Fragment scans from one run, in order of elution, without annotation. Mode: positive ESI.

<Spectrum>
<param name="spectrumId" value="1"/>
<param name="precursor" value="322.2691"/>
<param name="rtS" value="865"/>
<mz>322.272 152.084 184.078 178.102 304.258 136.089 166.067 98.071 124.088 140.082 192.118 122.071 141.088 276.260 138.067 109.035 152.119 166.101 179.108 121.112 194.097 164.129 150.067 285.192 276.884 153.091 286.239 178.144 95.060 246.014 274.251 125.069 182.108 246.210 294.896 185.080</mz>
<intensity>100 48 46 33 22 21 17 17 16 15 13 13 13 13 11 11 11 10 9 9 8 8 7 6 6 6 6 6 6 6 6 6 5 5 5 5</intensity>
</Spectrum>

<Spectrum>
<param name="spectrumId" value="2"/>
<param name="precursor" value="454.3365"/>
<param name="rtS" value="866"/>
<mz>313.304 314.312 147.105 282.307 200.073 298.049 283.312 293.060 342.887 395.220 182.059 177.107 136.088 393.276 213.036 123.126 306.231 312.727 98.989 308.213 394.230 360.224 323.910 351.198 371.203 97.107 443.211 184.075 265.235 300.086 109.912 412.313 254.158 337.374 383.029 412.869</mz>
<intensity>100 34 23 21 12 11 9 8 7 7 7 6 6 6 6 6 6 6 6 6 6 5 5 5 5 5 5 5 5 5 5 5 5 5 5 5</intensity>
</Spectrum>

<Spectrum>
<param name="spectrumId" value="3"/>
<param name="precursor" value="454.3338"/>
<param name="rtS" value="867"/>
<mz>313.303 314.309 200.074 147.106 282.311 155.020 137.154 98.072 236.212 306.240 275.830 270.047 142.039 217.068 230.025 141.067 313.218 193.055 302.038 329.231 216.127 157.010 216.095 285.191 324.221 229.059 268.188 280.043 300.044 136.091 157.080 239.264 234.965 159.137 373.875 110.084</mz>
<intensity>100 27 16 11 8 7 7 7 7 6 6 6 6 6 6 6 5 5 5 5 5 5 5 5 5 5 5 5 5 5 5 5 5 5 5 5</intensity>
</Spectrum>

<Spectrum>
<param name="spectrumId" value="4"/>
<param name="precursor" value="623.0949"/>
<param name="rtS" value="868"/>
<mz>623.094 540.060 478.036 558.071 476.040 394.009 456.032 414.019 541.060 416.015 331.988 351.992 458.026 287.974 289.973 352.980 374.005 392.020 269.961 274.956 290.959 333.983 353.987 396.005</mz>
<intensity>100 92 39 29 25 21 19 14 11 11 11 8 7 6 5 5 5 5 5 4 4 4 4 4</intensity>
</Spectrum>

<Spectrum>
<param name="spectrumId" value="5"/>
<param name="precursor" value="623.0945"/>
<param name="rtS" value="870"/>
<mz>623.093 540.060 478.037 558.072 476.039 394.007 456.033 414.018 416.013 331.986 541.060 289.972 351.998 458.027 396.007 126.002 287.978 291.965 559.076 269.965 333.983 373.997 392.010 290.954 353.991 479.041 417.003 602.089</mz>
<intensity>100 85 37 26 22 22 19 15 15 12 11 8 8 8 6 6 5 5 5 4 4 4 4 4 4 4 3 3</intensity>
</Spectrum>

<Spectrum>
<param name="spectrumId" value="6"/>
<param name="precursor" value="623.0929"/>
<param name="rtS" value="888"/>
<mz>623.092 540.059 478.037 558.071 394.010 456.032 476.041 414.019 416.015 541.062 331.986 351.993 289.973 269.964 458.029 329.991 290.956 311.975 396.006 559.074 287.975</mz>
<intensity>100 99 36 31 24 20 17 15 14 12 10 10 9 6 5 5 5 5 5 4 4</intensity>
</Spectrum>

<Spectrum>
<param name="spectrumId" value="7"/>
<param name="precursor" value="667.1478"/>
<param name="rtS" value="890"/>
<mz>622.092 623.091 624.084 540.063 347.350 630.952 499.954 150.107 476.042 525.888 128.066 500.749 558.080 292.209 452.061 463.076 333.983 575.098 579.615 281.043 335.208 494.037 638.373 414.319 504.847 592.301 229.068 504.138 283.062 394.002 400.888 223.164 606.312 243.014 496.949 634.095</mz>
<intensity>100 24 12 8 7 6 6 6 6 6 5 5 5 5 5 5 5 5 5 5 5 5 5 5 5 4 4 4 4 4 4 4 4 4 4 4</intensity>
</Spectrum>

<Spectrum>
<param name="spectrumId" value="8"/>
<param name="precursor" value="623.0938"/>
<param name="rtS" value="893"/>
<mz>623.093 540.059 478.036 558.072 476.038 394.009 456.032 414.018 416.014 331.988 541.063 289.970 351.996 458.027 287.975 329.990 353.992 269.963 311.978 290.957 333.982 349.995 396.003</mz>
<intensity>100 91 34 27 23 20 20 15 14 12 11 9 7 6 6 6 5 4 4 4 4 4 4</intensity>
</Spectrum>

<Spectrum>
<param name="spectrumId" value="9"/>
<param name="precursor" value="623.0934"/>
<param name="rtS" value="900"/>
<mz>623.094 540.059 478.036 558.070 394.009 476.040 456.032 331.986 416.013 414.018 541.061 351.997 289.971 458.029 287.976 290.955 374.001 333.979 269.963 396.004 353.992 291.964 479.037 311.976 329.993 204.993 392.011 126.004 352.979</mz>
<intensity>100 96 41 32 25 24 18 15 14 14 13 9 9 8 6 6 6 5 5 5 5 5 4 4 4 4 4 4 4</intensity>
</Spectrum>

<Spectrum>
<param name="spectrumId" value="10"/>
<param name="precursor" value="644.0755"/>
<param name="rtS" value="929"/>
<mz>644.073 602.091 300.123 487.829 295.125 540.421 380.762 564.768 302.156 236.891 507.208 353.033 470.873 381.075 411.948 534.732 498.041 466.220 582.089 441.207 163.093 447.087 520.053 413.001 221.017 292.051</mz>
<intensity>100 11 10 9 8 8 8 7 7 7 7 7 6 6 6 6 6 6 5 5 5 5 5 5 5 5</intensity>
</Spectrum>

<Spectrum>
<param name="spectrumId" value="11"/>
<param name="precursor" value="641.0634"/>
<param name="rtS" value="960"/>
<mz>602.127 476.094 486.975 623.128 365.202 639.077 538.080 604.766 481.842 415.035 418.937 603.119 149.123 491.770 599.800 351.871 373.015 515.822 349.099 493.256 622.125</mz>
<intensity>100 25 24 24 23 23 22 22 22 21 20 20 19 19 19 18 18 18 18 18 17</intensity>
</Spectrum>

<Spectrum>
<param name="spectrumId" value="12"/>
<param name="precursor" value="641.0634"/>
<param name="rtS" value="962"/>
<mz>602.117 494.384 291.089 596.080 246.142 399.473 471.879 477.203 394.036 503.825 383.222 423.426 583.131 235.940 518.100 114.084 392.074 575.496 164.000 354.045 372.871 592.982 603.126 216.132 452.959 548.188 622.149 499.258 548.824</mz>
<intensity>100 53 51 51 51 51 51 51 49 47 45 45 45 45 45 44 43 42 40 40 40 40 40 40 39 38 38 37 37</intensity>
</Spectrum>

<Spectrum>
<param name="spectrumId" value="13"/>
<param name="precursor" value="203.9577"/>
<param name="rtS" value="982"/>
<mz>185.959 167.944 186.968 149.937 177.940 166.979 160.950 185.079 150.935 167.999 187.959 179.036 107.969 160.935 168.950</mz>
<intensity>100 71 66 28 28 26 20 19 16 16 16 14 13 12 12</intensity>
</Spectrum>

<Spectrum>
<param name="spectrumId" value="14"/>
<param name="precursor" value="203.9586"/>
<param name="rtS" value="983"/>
<mz>185.957 167.943 132.921 130.946 186.964 149.929 168.960 114.974 168.936 117.004 133.927 177.939 189.169 115.023 148.985 194.006</mz>
<intensity>100 91 28 27 26 22 21 21 20 14 12 12 11 11 11 11</intensity>
</Spectrum>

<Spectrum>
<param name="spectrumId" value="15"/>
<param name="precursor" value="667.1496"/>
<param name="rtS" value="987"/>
<mz>622.129 623.140 540.088 624.134 602.119 383.303 565.718 453.904 376.950 603.125 641.617 496.963 257.100 371.100 558.114 500.742</mz>
<intensity>100 14 12 9 9 7 7 6 6 6 5 5 4 4 4 4</intensity>
</Spectrum>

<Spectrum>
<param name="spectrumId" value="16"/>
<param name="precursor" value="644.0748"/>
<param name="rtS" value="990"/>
<mz>602.128 603.125 583.131 505.266 605.147 455.383 568.753 480.864 482.583 147.063 307.999 571.795 600.547 502.713 478.086 494.025 397.965 562.092 563.709 404.767 582.107 362.960 146.021 502.080</mz>
<intensity>100 40 27 24 24 24 24 23 23 21 21 21 20 20 19 19 19 18 18 18 18 18 17 17</intensity>
</Spectrum>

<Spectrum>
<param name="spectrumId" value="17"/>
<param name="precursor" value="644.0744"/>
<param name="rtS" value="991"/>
<mz>602.119 603.159 640.091 388.226 342.703 622.164 639.092 274.975 378.168 561.736 582.138 409.023 285.016 623.159 561.010 629.835 540.105 558.117</mz>
<intensity>100 27 23 19 18 17 17 16 16 15 15 15 14 14 14 14 13 13</intensity>
</Spectrum>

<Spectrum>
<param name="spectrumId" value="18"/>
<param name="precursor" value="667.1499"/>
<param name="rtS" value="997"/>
<mz>622.135 623.140 540.092 436.049 478.081 602.128 644.760 603.160 414.057 515.747</mz>
<intensity>100 15 15 6 5 5 5 5 4 4</intensity>
</Spectrum>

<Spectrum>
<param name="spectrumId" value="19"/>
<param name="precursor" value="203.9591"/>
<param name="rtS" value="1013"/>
<mz>185.955 149.933 167.947 168.949 186.088 150.936 186.960 187.966 116.984 165.956 142.109 147.934 160.940 185.849 130.954 163.027 177.949 161.140 187.071 201.978</mz>
<intensity>100 96 75 54 41 37 32 29 25 23 23 19 19 19 18 18 17 17 16 15</intensity>
</Spectrum>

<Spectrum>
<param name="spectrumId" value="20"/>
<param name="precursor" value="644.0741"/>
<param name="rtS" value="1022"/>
<mz>602.130 582.117 603.129 341.870 464.866 414.818 518.032 140.091 534.844 506.934 259.961 242.970</mz>
<intensity>100 52 33 27 27 24 23 23 22 20 19 19</intensity>
</Spectrum>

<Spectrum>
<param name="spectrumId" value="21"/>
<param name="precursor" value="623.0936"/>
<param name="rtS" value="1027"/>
<mz>540.095 478.069 558.109 394.036 456.062 476.072 414.045 416.043 332.010 541.100 352.018 289.992 458.063 291.988 479.066 269.980 334.008 290.975 354.015 559.114 392.039 287.995</mz>
<intensity>100 37 36 23 21 20 15 14 14 11 11 8 6 6 6 6 5 4 4 4 4 4</intensity>
</Spectrum>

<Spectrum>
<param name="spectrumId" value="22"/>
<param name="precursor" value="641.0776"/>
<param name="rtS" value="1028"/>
<mz>602.126 489.871 374.045 604.136 437.127 518.092 456.059 614.869 582.122 188.030 584.888 603.123 313.029 394.932 420.825</mz>
<intensity>100 35 35 33 26 26 26 25 25 24 24 24 23 23 23</intensity>
</Spectrum>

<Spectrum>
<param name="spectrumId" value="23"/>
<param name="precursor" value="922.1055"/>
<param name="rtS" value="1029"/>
<mz>622.134 286.973 837.774 842.789 444.794 289.233 745.800 337.148 897.027</mz>
<intensity>100 71 55 43 42 40 36 35 35</intensity>
</Spectrum>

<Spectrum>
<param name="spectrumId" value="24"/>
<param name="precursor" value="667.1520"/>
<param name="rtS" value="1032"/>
<mz>622.132 623.139 540.098 478.071 416.034 456.079</mz>
<intensity>100 19 17 6 5 4</intensity>
</Spectrum>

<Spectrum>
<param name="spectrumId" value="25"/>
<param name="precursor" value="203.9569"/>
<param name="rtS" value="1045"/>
<mz>167.943 185.959 149.930 184.980 168.956 132.926 178.957 186.965 165.069 105.049 185.054 187.961 202.004 134.978 169.932 141.983</mz>
<intensity>100 69 30 28 27 27 23 22 20 17 14 14 13 13 13 13</intensity>
</Spectrum>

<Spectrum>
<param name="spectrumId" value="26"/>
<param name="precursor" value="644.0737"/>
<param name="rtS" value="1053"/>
<mz>602.133 144.906 418.824 222.972 242.892 287.986 352.075</mz>
<intensity>100 31 28 24 24 24 24</intensity>
</Spectrum>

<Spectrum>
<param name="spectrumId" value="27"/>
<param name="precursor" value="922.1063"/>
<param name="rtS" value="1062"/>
<mz>644.113 305.294 790.090 622.129 398.010 614.083 716.746</mz>
<intensity>100 92 90 86 84 76 75</intensity>
</Spectrum>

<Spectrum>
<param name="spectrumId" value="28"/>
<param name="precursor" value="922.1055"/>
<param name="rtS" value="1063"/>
<mz>622.141 255.154 241.043 478.064 734.962 805.622 410.985 321.025</mz>
<intensity>100 71 69 61 59 59 56 55</intensity>
</Spectrum>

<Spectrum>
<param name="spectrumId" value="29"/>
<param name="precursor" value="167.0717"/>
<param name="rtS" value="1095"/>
<mz>151.048 133.035 149.070 134.031 152.044 157.024 153.047 131.050 115.021 150.069 134.057 134.141 141.084 118.007 120.099 151.087</mz>
<intensity>100 32 12 11 10 9 8 7 6 5 5 5 5 4 4 4</intensity>
</Spectrum>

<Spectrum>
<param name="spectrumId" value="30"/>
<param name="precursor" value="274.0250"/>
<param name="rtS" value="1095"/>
<mz>259.016 241.005 260.999 242.983 222.988 224.970 204.976 260.016 206.958 261.999 242.001 263.001 236.971 262.982</mz>
<intensity>100 67 51 31 29 20 20 17 13 10 6 5 5 4</intensity>
</Spectrum>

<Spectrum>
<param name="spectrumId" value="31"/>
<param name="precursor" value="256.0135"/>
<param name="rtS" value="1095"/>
<mz>240.999 242.983 222.987 239.009 206.962 168.950 107.072 214.175 100.091 202.958 109.080 212.143 252.865 224.971 159.072 167.095 248.959 204.977 240.817 213.955</mz>
<intensity>100 70 49 45 44 34 31 30 29 28 26 26 26 25 25 24 23 22 22 22</intensity>
</Spectrum>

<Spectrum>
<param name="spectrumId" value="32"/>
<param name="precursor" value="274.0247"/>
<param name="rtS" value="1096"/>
<mz>259.015 241.003 260.998 242.981 204.974 260.021 224.976 262.000 206.954 262.993 222.986 237.187 217.197 149.085 162.118 187.162 211.097 257.037 264.774 188.145 232.015 145.103 226.949 258.962 131.079 194.220 272.234 177.078 132.960 174.097 227.924 259.083 223.984</mz>
<intensity>100 41 41 36 20 17 13 13 12 11 11 10 9 9 9 9 8 8 8 7 7 7 7 6 6 6 6 6 6 6 6 5 5</intensity>
</Spectrum>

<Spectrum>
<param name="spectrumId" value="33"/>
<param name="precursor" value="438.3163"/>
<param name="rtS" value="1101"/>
<mz>184.091 147.116 292.235 166.075 140.091 148.119 274.225 185.092 237.161 187.108 122.079 152.095 187.045 290.085 293.232 148.958 159.115 253.145 194.115 183.109 113.092 305.153 148.146 138.080 147.145 178.100 229.090 166.114 211.924 248.131 201.119 317.130 154.108 233.096 109.111 258.154</mz>
<intensity>100 82 50 44 19 19 18 14 11 11 11 10 10 9 9 9 8 8 8 8 8 8 7 7 7 7 7 7 7 7 6 6 6 6 6 6</intensity>
</Spectrum>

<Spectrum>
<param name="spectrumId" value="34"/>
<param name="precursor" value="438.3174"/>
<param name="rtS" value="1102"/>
<mz>147.115 292.242 184.088 140.096 138.076 148.118 185.099 166.077 194.118 293.239 294.245 139.077 198.122 346.259 182.110 264.163 149.126 167.088 418.366 147.076 232.211 99.110 264.101 390.242 150.081 141.127 217.077 246.156 251.168 224.024 194.151 165.115 333.914 319.223 297.231</mz>
<intensity>100 47 38 17 15 15 14 11 10 8 8 8 6 6 5 5 5 5 5 5 5 5 5 5 5 5 4 4 4 4 4 4 4 4 4</intensity>
</Spectrum>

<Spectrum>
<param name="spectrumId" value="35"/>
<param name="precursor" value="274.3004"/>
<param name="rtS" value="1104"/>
<mz>256.305 106.102 230.279 102.106 215.043 217.947 256.933 138.950 131.089 257.306 155.146 214.994 231.282 190.998 122.077 157.127 243.011 216.914 195.164 227.183 178.154 227.030 231.155</mz>
<intensity>100 34 27 22 12 11 11 11 10 10 10 9 9 9 8 8 7 7 7 7 7 7 7</intensity>
</Spectrum>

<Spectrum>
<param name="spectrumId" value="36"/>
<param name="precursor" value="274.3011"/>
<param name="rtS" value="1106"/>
<mz>256.301 254.286 102.108 109.096 139.122 257.312 150.985 99.053 106.099 133.097 255.298 239.012 203.970 209.151 110.932 148.985 171.123 259.042 228.279</mz>
<intensity>100 43 41 33 31 31 30 26 25 23 23 21 21 19 18 18 18 18 18</intensity>
</Spectrum>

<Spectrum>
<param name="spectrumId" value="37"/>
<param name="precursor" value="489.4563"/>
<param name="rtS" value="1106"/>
<mz>444.421 445.420 446.408 95.067 103.140 292.236 426.411 189.075 383.307 361.210 445.336 203.080 198.109 211.810 180.079 338.376 395.197 97.122 241.138 140.113 187.132 163.103 201.142 461.974 268.113 375.251 251.167 183.175 445.308 204.003 223.031 442.408 395.072 445.873 343.172 345.204</mz>
<intensity>100 34 10 9 9 8 8 8 8 7 7 7 7 7 7 6 6 6 6 6 6 6 6 6 6 6 5 5 5 5 5 5 5 5 5 5</intensity>
</Spectrum>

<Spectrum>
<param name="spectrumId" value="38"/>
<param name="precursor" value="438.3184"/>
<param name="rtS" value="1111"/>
<mz>147.115 292.240 184.091 166.076 148.120 140.092 293.242 274.226 194.114 185.095</mz>
<intensity>100 62 59 21 18 14 13 11 8 5</intensity>
</Spectrum>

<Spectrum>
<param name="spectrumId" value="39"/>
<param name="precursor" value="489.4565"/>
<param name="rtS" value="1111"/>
<mz>444.421 446.429 445.420 166.080 229.171 95.068 214.132 293.238 254.069 270.178 302.089 369.362 115.089 188.024 345.186 138.975 127.941 156.126 155.096 447.423 467.265 427.411 371.051 271.102 290.272 294.223 373.275 453.185</mz>
<intensity>100 25 23 7 7 6 6 6 5 5 5 5 5 5 5 5 5 5 5 4 4 4 4 4 4 4 4 4</intensity>
</Spectrum>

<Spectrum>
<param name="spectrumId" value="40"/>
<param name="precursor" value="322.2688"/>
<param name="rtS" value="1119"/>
<mz>152.093 184.089 140.093 178.113 166.076 98.080 150.115 112.095 302.279 305.279 122.078 175.176 220.917 136.099 277.282 251.123 137.096 138.076 206.112 137.044 148.081 205.136 210.112 236.198 135.132 163.105 232.170 285.243 124.088 154.096 267.161 265.182 261.104 183.099 150.073 294.246</mz>
<intensity>100 82 70 61 41 38 36 21 18 17 16 16 16 16 16 16 15 15 15 14 14 13 13 13 13 13 12 12 12 12 12 11 11 11 11 11</intensity>
</Spectrum>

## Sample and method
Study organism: Colostethus panamansis
MS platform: maXis
Study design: Bacterial isolates cultured from the skin of Panamanian rocket frogs were extracted and profiled by LC-MS/MS to map metabolites onto a 3D frog model. Isolates come from dorsal and ventral body regions of four frogs. Controls include an R2A medium blank and pure compounds.
Medium: R2A broth
Setting: dorsal skin
Extract: ethyl acetate
Project: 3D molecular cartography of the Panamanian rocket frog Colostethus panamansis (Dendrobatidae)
